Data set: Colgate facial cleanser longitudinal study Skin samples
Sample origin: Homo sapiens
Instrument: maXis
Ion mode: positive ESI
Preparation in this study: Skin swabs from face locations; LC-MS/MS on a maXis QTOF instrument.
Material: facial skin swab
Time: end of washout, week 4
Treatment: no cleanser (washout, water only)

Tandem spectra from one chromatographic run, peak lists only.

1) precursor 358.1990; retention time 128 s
s (above 50% of base peak): 358.1972. m (15-50%): 127.0823, 160.0932, 163.0701, 173.0525, 175.1064, 176.0894, 177.0621, 183.0737, 185.1222, 186.0776, 191.0843, 198.1445, 199.1065, 200.1396, 211.1452, 217.1647, 219.0118, 224.0114, 225.1230, 228.1267, 238.0843, 242.1459, 243.1342, 247.1341, 261.1412, 263.0860, 276.0605, 287.1422, 296.1567, 316.1967, 317.0327, 317.0673, 339.2182, 342.1479, 356.2125.

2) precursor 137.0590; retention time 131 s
s (above 50% of base peak): 137.0591. w (below 15%): 94.0349.

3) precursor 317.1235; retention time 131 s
s (above 50% of base peak): 209.0799, 227.0919. m (15-50%): 86.0982, 127.0733, 143.1047, 149.0387, 149.0566, 150.0623, 159.1128, 166.0823, 173.1269, 178.0619, 182.0557, 185.0763, 187.1029, 191.0744, 194.0570, 196.0770, 197.0767, 204.0699, 205.1307, 210.0883, 225.1304, 231.0654, 233.0404, 251.0862, 262.1045, 263.0927, 281.0981, 281.1805, 282.1077, 298.1512. w (below 15%): 167.0687, 183.0584, 213.1098, 300.2050.

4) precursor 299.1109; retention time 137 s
s (above 50% of base peak): 257.2490, 297.1283. m (15-50%): 86.1004, 111.0818, 125.1001, 127.0388, 132.1033, 134.9746, 150.0638, 164.0455, 166.0605, 167.0757, 167.1432, 169.0682, 170.0543, 176.0467, 183.1189, 184.0730, 185.0180, 185.0780, 193.0876, 194.0611, 195.0979, 219.0181, 221.0447, 229.0811, 236.0661, 239.2371, 241.1533, 251.1039, 253.1463, 261.0281, 263.0749, 281.1000, 281.1442, 297.1650.

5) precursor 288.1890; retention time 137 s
s (above 50% of base peak): 129.0978, 133.1082, 137.0086, 144.0811, 167.0649, 228.1311, 244.1775, 253.1164, 271.1679, 271.2612, 272.1774, 288.1914. m (15-50%): 112.0787, 135.0802, 137.0945, 143.1161, 153.0531, 157.0948, 163.0368, 169.1543, 171.0105, 184.1753, 185.0727, 186.0786, 189.0985, 190.1250, 193.0834, 204.1494, 216.1068, 223.0591, 241.1147, 242.1759, 245.9844, 247.1312, 255.1189, 259.0573.

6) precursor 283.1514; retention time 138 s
s (above 50% of base peak): 283.1496. m (15-50%): 281.1329. w (below 15%): 99.0419, 102.0521, 120.0791, 141.1275, 145.0507, 148.0570, 159.0920, 162.0684, 164.0786, 175.1208, 177.0596, 179.0995, 182.0776, 189.1235, 197.1219, 213.1826, 217.0705, 219.1391, 223.0828, 227.1464, 231.1040, 236.1751, 239.0941, 239.1528, 241.1344, 242.1783, 249.1162, 249.1428, 254.0042, 255.0941, 257.1660, 265.1446, 267.1653, 274.2101.

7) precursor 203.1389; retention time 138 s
s (above 50% of base peak): 203.1387. m (15-50%): 104.0283. w (below 15%): 157.0980, 184.9649.

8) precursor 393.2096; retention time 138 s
s (above 50% of base peak): 393.2045. m (15-50%): 213.1582. w (below 15%): 86.0943, 95.0633, 101.0712, 101.1054, 117.0715, 140.0741, 162.9454, 167.0314, 169.0840, 175.1084, 178.0478, 182.0801, 184.1553, 202.1222, 210.0109, 211.1433, 213.0789, 215.0757, 229.1314, 234.1156, 239.1282, 247.1336, 253.0852, 259.1075, 261.1620, 266.1524, 268.1323, 277.1482, 278.1484, 279.1111, 311.0540, 337.0176, 339.2125, 352.1900.

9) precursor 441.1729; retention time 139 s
s (above 50% of base peak): 441.1713. m (15-50%): 278.1220. w (below 15%): 103.0362, 110.0718, 116.0692, 127.1119, 130.0473, 137.0843, 145.0514, 147.0984, 153.0856, 167.0702, 169.1346, 177.0218, 191.0650, 197.1308, 199.0936, 204.0739, 211.1424, 228.1257, 235.1225, 262.1091, 265.1438, 281.1193, 285.9771, 289.1301, 303.0880, 324.2021, 325.1814, 333.1456, 377.1135, 377.2291, 397.2098, 421.2032, 438.2430, 439.3124.

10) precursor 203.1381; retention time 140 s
s (above 50% of base peak): 203.1358. m (15-50%): 166.0893, 187.0956. w (below 15%): 124.1133, 127.0822, 142.1274, 146.0549, 159.1102, 160.9450, 161.9449, 167.1066, 168.0974, 184.1391, 185.0817, 186.1486.

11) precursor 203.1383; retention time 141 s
s (above 50% of base peak): 203.1388. m (15-50%): 187.0918. w (below 15%): 104.9526, 116.0020, 133.0909, 140.1118, 180.0530, 184.0684, 184.1358.

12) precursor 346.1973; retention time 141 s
s (above 50% of base peak): 105.0316, 187.1126, 211.0763, 264.1674, 275.1058, 311.1283. m (15-50%): 87.0472, 110.0625, 153.0608, 158.1362, 165.0558, 177.0903, 183.0135, 187.1427, 189.1051, 190.1366, 193.0857, 205.0486, 211.1118, 213.0902, 229.1180, 231.1539, 232.0612, 247.1335, 251.1050, 253.0772, 260.1058, 268.1357, 276.1102, 286.1737, 292.1623, 293.1209, 305.1077, 312.0762, 328.1837, 331.1614.

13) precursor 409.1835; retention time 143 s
s (above 50% of base peak): 407.1939, 409.1873. m (15-50%): 91.0525, 136.0755, 183.0789, 195.1146, 208.0943, 255.1446, 279.1145, 329.1569, 349.1843, 361.1662, 365.1529. w (below 15%): 104.0109, 137.0958, 166.0806, 173.0924, 175.1103, 189.1223, 209.0769, 211.0961, 211.1124, 227.1188, 230.1054, 251.0964, 263.1353, 270.1078, 281.1103, 281.1537, 293.1136, 297.0964, 366.1917, 371.2018, 391.1091, 392.2223, 407.2538.

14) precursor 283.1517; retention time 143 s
s (above 50% of base peak): 283.1515. w (below 15%): 100.0443, 107.0826, 109.0689, 110.0677, 120.0803, 127.0364, 155.0818, 159.0880, 161.1315, 167.0998, 170.0410, 171.1185, 195.1243, 197.1285, 206.0977, 207.1016, 219.1330, 220.1796, 222.0798, 225.2186, 238.1285, 243.1305, 243.2291, 251.1172, 260.9524, 261.2520, 265.1376, 265.2583, 266.1460, 267.1254, 267.1567, 268.1596, 273.0756, 281.1342, 281.2361.

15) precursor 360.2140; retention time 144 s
s (above 50% of base peak): 116.0663, 127.0833, 155.0810, 187.1090, 211.0712, 213.1214, 229.1203, 231.1638, 261.1425, 277.0698, 342.1433, 342.2033. m (15-50%): 143.1050, 145.1069, 158.0944, 163.0769, 166.0904, 170.0628, 171.0710, 180.1390, 185.1726, 197.1311, 203.1410, 215.1381, 219.1465, 223.1320, 242.1381, 243.1273, 249.1001, 258.1391, 267.1078, 274.0216, 311.2022, 340.0508, 343.1562, 350.1136.

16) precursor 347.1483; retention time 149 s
s (above 50% of base peak): 211.0800, 311.1243. m (15-50%): 107.0447, 167.0688, 175.0750, 178.0723, 193.0927, 200.0843, 219.0830, 223.0717, 225.0854, 241.0829, 250.0908, 251.1072, 253.0818, 257.0978, 265.1230, 269.0843, 269.1221, 272.1039, 275.1034, 283.0907, 293.1162, 294.1227, 301.1025, 312.1290. w (below 15%): 143.0826, 151.0787, 180.0868, 182.0704, 208.0842, 215.1356, 228.0846, 235.0748, 287.1535, 338.1633.

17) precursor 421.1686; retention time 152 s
s (above 50% of base peak): 421.1683. m (15-50%): 249.1133. w (below 15%): 159.0816, 166.0849, 167.0753, 168.0051, 173.0631, 187.0659, 190.0972, 195.0308, 205.0892, 211.1382, 217.0849, 218.0848, 223.0984, 226.1172, 230.1539, 233.0392, 233.9915, 240.1339, 250.1101, 255.1291, 263.1423, 265.1517, 275.9922, 283.0633, 293.1122, 332.1189, 359.2506, 363.1625, 384.0838, 387.1786, 402.2381, 404.1339, 419.1876, 419.2322.

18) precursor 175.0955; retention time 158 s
s (above 50% of base peak): 157.0860, 175.0988. m (15-50%): 129.0575, 129.0867, 139.0797. w (below 15%): 115.0071, 115.0845, 123.0799, 152.0208, 152.9900, 158.0031, 158.0834, 158.9827, 173.0630.

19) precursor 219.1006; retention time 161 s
s (above 50% of base peak): 219.0990. m (15-50%): 169.0679, 173.0940, 174.0700, 183.1068, 189.0898. w (below 15%): 93.0666, 131.0398, 131.1047, 159.0759, 176.0768, 185.1223, 190.0961, 200.0654, 208.1637, 215.1164.

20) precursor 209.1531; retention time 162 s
s (above 50% of base peak): 153.0867, 209.1492. m (15-50%): 79.0543, 99.0423, 99.0804, 108.0477, 110.0663, 121.0814, 127.0729, 133.0999, 134.1049, 164.1124, 164.1458, 165.0873, 166.0859, 173.1274, 191.1441. w (below 15%): 149.0640, 154.0903, 167.1019, 181.0874.

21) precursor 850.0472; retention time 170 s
s (above 50% of base peak): 808.0012. m (15-50%): 808.9948, 850.0447. w (below 15%): 250.9059, 267.1217, 427.1755, 431.9405, 505.1296, 543.9492, 563.9680, 583.9757, 629.9922, 655.9849, 675.9795, 693.9919, 810.0186.

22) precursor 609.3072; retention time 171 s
s (above 50% of base peak): 609.3072. w (below 15%): 131.0710, 133.0865, 156.0817, 176.0940, 177.1047, 187.0414, 195.1169, 212.1373, 222.1817, 247.1276, 249.1112, 250.1049, 264.1508, 297.1604, 303.0472, 303.0786, 304.0500, 307.1518, 308.1550, 316.1554, 323.1460, 323.1785, 339.0858, 341.2063, 347.1523, 368.2004, 369.1407, 447.1521, 451.1407, 505.1386, 589.2908, 591.3412, 592.3627, 606.2294, 607.2227.

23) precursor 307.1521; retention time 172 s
s (above 50% of base peak): 307.1524. w (below 15%): 100.0234, 120.0797, 122.0110, 135.0705, 156.0683, 158.1132, 168.9735, 175.9507, 181.0432, 209.1864, 215.1084, 215.1334, 238.9838, 243.2052, 247.1721, 249.1128, 249.1467, 255.1818, 263.0839, 263.1340, 271.1624, 288.1494, 289.1487, 289.9544, 290.1563, 305.1292.

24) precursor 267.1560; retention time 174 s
s (above 50% of base peak): 249.1116, 267.1563. w (below 15%): 159.0818, 187.0737, 250.1160.

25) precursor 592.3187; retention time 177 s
s (above 50% of base peak): 133.0843, 592.3201. m (15-50%): 103.0367, 177.1096, 221.1373, 283.1755, 445.1806, 575.3023. w (below 15%): 89.0590, 121.0284, 147.0674, 181.0500, 185.1703, 191.0845, 191.1460, 198.0877, 263.1376, 265.1627, 267.1644, 268.1554, 275.1295, 293.1427, 307.1461, 309.1968, 315.1487, 323.1450, 325.1674, 325.1978, 347.1444, 348.1840, 349.1606, 351.1734, 397.2467, 433.1929, 459.2742, 485.2972.

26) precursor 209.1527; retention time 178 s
s (above 50% of base peak): 209.1553. m (15-50%): 99.0446, 124.1146, 127.1106, 149.0583, 151.1082. w (below 15%): 91.0536, 107.0816, 123.0762, 132.1038, 139.0473, 149.1064, 163.1187, 165.0950, 173.1152, 173.1354, 177.0566, 179.0324, 189.8700, 191.1391, 192.1456, 203.0291.

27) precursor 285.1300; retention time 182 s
s (above 50% of base peak): 285.1276. w (below 15%): 101.0578, 114.0869, 139.0826, 145.1290, 151.0459, 159.0777, 161.0588, 163.1534, 167.1006, 172.0970, 175.1396, 176.0812, 179.0695, 185.1412, 191.1080, 193.0459, 193.9971, 194.1260, 201.1301, 211.0919, 233.1150, 237.0291, 239.0916, 240.1223, 249.1460, 251.1278, 254.1600, 257.1209, 265.1368, 265.2450, 267.1930, 269.2384, 283.1394, 283.1592, 283.2545.

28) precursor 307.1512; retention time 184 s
s (above 50% of base peak): 307.1495. w (below 15%): 112.0770, 145.0480, 149.1282, 153.0009, 164.1070, 165.0582, 169.0868, 171.0110, 179.9454, 187.1290, 187.1555, 194.1168, 208.1053, 211.0721, 213.0983, 216.0942, 217.0828, 217.1103, 237.0921, 245.0921, 245.1541, 247.0640, 253.1702, 260.1204, 260.1490, 263.1133, 263.2556, 266.1405, 268.1497, 289.1370, 289.1802, 291.1002, 291.1564, 292.1254, 305.1356.

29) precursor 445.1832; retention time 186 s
s (above 50% of base peak): 445.1833. w (below 15%): 84.0421, 116.1082, 119.0856, 120.0798, 121.0405, 131.1167, 141.0922, 148.0989, 159.0919, 167.0829, 173.0710, 176.1059, 181.0850, 183.1022, 184.0073, 187.1074, 189.1098, 217.1457, 219.1033, 227.1832, 231.1044, 234.1932, 244.1506, 245.1452, 247.1295, 275.1221, 276.1025, 288.1252, 293.1382, 340.1656, 345.1658, 385.1848, 443.2059, 443.2447, 443.3008.

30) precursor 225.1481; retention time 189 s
s (above 50% of base peak): 207.1339, 225.1457. m (15-50%): 111.0796, 127.1164, 135.0787, 139.1118, 167.1053, 167.1395, 181.1224, 191.0762, 200.9734, 207.1030. w (below 15%): 99.0419, 137.0968, 149.0954, 183.0932, 191.1344.

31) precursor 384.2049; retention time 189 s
s (above 50% of base peak): 89.0562, 171.0293, 382.2097. m (15-50%): 87.0479, 119.0663, 123.0393, 136.0833, 147.1158, 156.0464, 165.0496, 167.1006, 175.1432, 177.0165, 182.0486, 183.1516, 193.0823, 205.1198, 210.1183, 215.0684, 223.1401, 224.0897, 240.1219, 242.0776, 251.1202, 252.0131, 253.1441, 259.0325, 266.1181, 267.1244, 282.1217, 312.2026, 328.1279, 349.1997, 349.2403, 365.1823, 365.2155.

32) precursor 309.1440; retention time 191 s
s (above 50% of base peak): 291.1334, 309.1436. w (below 15%): 273.1198, 292.1340, 307.1493.

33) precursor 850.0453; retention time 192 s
s (above 50% of base peak): 808.0021. m (15-50%): 675.9757, 809.0084, 850.0462. w (below 15%): 163.0405, 181.0444, 193.0866, 194.1232, 204.0667, 207.1097, 247.0002, 253.1659, 291.0809, 291.1324, 299.0732, 299.9303, 313.0681, 317.9250, 318.0122, 327.0863, 331.0423, 341.1072, 351.1798, 371.9838, 408.9843, 411.1698, 441.2486, 442.1850, 455.2594, 471.9500, 479.9633, 507.1917, 563.9907, 564.9861, 695.9895, 717.2663.

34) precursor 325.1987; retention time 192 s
s (above 50% of base peak): 325.1948. m (15-50%): 181.0498. w (below 15%): 83.0524, 99.0399, 109.0360, 109.0656, 161.0944, 169.0773, 169.1237, 173.1398, 173.9918, 179.1120, 184.1044, 186.1301, 189.1708, 193.0948, 193.1623, 197.1117, 207.1765, 209.1017, 209.1486, 221.1183, 231.1828, 233.1883, 239.1110, 263.1060, 265.1699, 279.1317, 281.1333, 291.2009, 293.1474, 297.1085, 305.1846, 308.1575, 323.0952, 323.1212.

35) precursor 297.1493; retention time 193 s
s (above 50% of base peak): 237.0914, 279.1413, 297.1451. m (15-50%): 107.0467, 107.0886, 121.1032, 135.1146, 211.0726, 233.0992, 257.2503. w (below 15%): 99.0417, 117.0898, 140.1162, 151.0408, 166.0703, 187.1471, 189.1197, 203.0854, 204.0859, 206.1091, 209.0945, 211.1656, 228.0966, 229.1022, 235.0843, 235.1046, 236.0881, 238.1265, 243.1282, 252.0980, 257.0862, 261.1262, 268.1396, 277.1629, 280.1371, 281.1376.

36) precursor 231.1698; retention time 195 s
s (above 50% of base peak): 231.1719. m (15-50%): 150.0656, 213.1127. w (below 15%): 99.0471, 113.9628, 132.0872, 143.1103, 162.1084, 168.0582, 171.0430, 171.1329, 205.0555.

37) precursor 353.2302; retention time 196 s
s (above 50% of base peak): 353.2283. w (below 15%): 99.0823, 100.0474, 109.1008, 125.0581, 133.0630, 150.0654, 153.0914, 161.0667, 167.1062, 193.1204, 195.0941, 195.1263, 203.0784, 205.1258, 209.1175, 215.1082, 219.0922, 243.1357, 248.1254, 252.1533, 253.0727, 256.0165, 267.1601, 283.0270, 291.1241, 316.1589, 320.0796, 333.1957, 335.1130, 335.1727, 335.2109, 336.2296, 338.1726, 351.1869, 351.2101.

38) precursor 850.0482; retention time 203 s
s (above 50% of base peak): 807.9893. m (15-50%): 675.9717, 808.9980, 850.0450. w (below 15%): 127.0734, 163.0754, 167.0662, 179.0668, 183.1159, 232.9227, 233.9198, 238.0125, 245.9384, 248.9202, 263.1782, 267.0846, 296.1910, 298.1302, 319.9262, 323.0638, 343.1175, 344.9362, 351.2117, 357.9485, 369.1337, 427.2428, 451.9603, 471.9560, 479.2122, 523.9333, 543.9657, 563.9613, 583.9537, 655.9766, 809.0429, 810.0087.

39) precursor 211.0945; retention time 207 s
s (above 50% of base peak): 149.0616, 211.0919. m (15-50%): 124.0814. w (below 15%): 137.0922, 150.0634, 165.0894, 182.1620, 192.1468, 193.1146, 193.1619, 195.1007.

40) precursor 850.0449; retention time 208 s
s (above 50% of base peak): 807.9957. m (15-50%): 850.0511. w (below 15%): 97.0587, 145.0271, 168.0734, 172.1210, 181.0443, 185.9525, 207.0653, 211.1477, 228.9155, 229.1087, 248.9100, 254.9322, 271.1015, 273.1635, 297.0680, 313.1060, 317.9390, 319.9301, 365.1963, 388.2063, 391.2065, 398.1996, 402.2848, 410.2105, 423.2355, 451.9380, 485.2681, 494.2334, 497.2078, 563.9714, 582.2056, 655.9760, 675.9704, 809.0017.
